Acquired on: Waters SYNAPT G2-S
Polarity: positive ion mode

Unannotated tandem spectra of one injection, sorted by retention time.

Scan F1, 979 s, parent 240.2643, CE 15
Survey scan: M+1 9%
strong (>30%): 146.0955 171.1225 224.9891 240.2645
medium (5-30%): 79.0521 100.1098 114.0820 168.0667 178.0988 180.1910 188.0302 196.8613 225.0788 232.0697

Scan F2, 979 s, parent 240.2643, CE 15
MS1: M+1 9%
strong (>30%): 240.2653
medium (5-30%): 83.0837 109.1005 122.9251 135.0757 162.1243 162.9276 182.1484 190.9986 195.9787 206.9939 213.0291 213.1022 231.8852

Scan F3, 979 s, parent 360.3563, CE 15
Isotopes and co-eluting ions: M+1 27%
strong (>30%): 268.2960 360.3567
medium (5-30%): 91.0530 269.2977
weak (<5%): 53.9403 145.0608 238.2193 244.9404 253.2555 268.9658 270.3027 326.9586 328.3349 342.0253

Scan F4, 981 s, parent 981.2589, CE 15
strong (>30%): 221.0804 281.0472 282.0475 341.0122 355.0645 429.0829 981.2594
medium (5-30%): 147.0631 207.0292 342.0154 343.0093 356.0634 415.0365 430.0848

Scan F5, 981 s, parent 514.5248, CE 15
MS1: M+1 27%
strong (>30%): 240.2638 422.4645 514.5267
medium (5-30%): 226.2501 240.2706 241.2712 423.4600 423.4724
weak (<5%): 91.0533 191.0183 241.2658 312.1135 319.3095 476.5482

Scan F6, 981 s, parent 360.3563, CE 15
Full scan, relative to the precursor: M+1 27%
strong (>30%): 268.2950 360.3576
medium (5-30%): 91.0532 269.2987
weak (<5%): 65.0379 91.1015 92.0571 135.0758 177.0975 197.8639 233.1094 268.8692 321.1625 328.9605

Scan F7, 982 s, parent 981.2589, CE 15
strong (>30%): 147.0648 207.0313 221.0827 281.0467 282.0470 283.0446 341.0130 355.0638 429.0807 981.2557
medium (5-30%): 342.0126 415.0312 430.0822 503.0988

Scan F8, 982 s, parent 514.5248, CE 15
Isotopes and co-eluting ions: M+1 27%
strong (>30%): 514.5255
medium (5-30%): 240.2633 422.4644 423.4651
weak (<5%): 91.0536 115.0517 212.2324 226.2531 242.0513 281.0431 332.1286 345.1349 347.1405 424.4713

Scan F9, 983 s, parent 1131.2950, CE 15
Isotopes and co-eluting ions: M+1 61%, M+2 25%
strong (>30%): 221.0813 281.0478 283.0439 341.0106 342.0127 355.0633 356.0643 429.0824 430.0832 1131.2882
medium (5-30%): 147.0635 207.0294 223.0799 431.0819

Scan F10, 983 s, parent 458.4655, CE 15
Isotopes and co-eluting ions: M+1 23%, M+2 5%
strong (>30%): 212.2341 458.4627
medium (5-30%): 213.2444 366.4019 366.4077 367.4062 393.7512
weak (<5%): 145.0640 198.2210 199.2274 242.1247 290.2861 324.9818 367.1201

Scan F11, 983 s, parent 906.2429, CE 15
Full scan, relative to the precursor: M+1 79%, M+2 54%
strong (>30%): 221.0802 281.0464 341.0135 355.0644 429.0815 906.2466
medium (5-30%): 207.0287 266.9929 342.0092 343.0119 356.0648 357.0662 430.0809 431.0764

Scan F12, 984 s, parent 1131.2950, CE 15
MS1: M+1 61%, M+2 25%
strong (>30%): 221.0810 222.0827 281.0453 283.0434 341.0132 355.0646 357.0597 429.0808 431.0823 1131.2949
medium (5-30%): 207.0296 282.0471 356.0626 430.0852
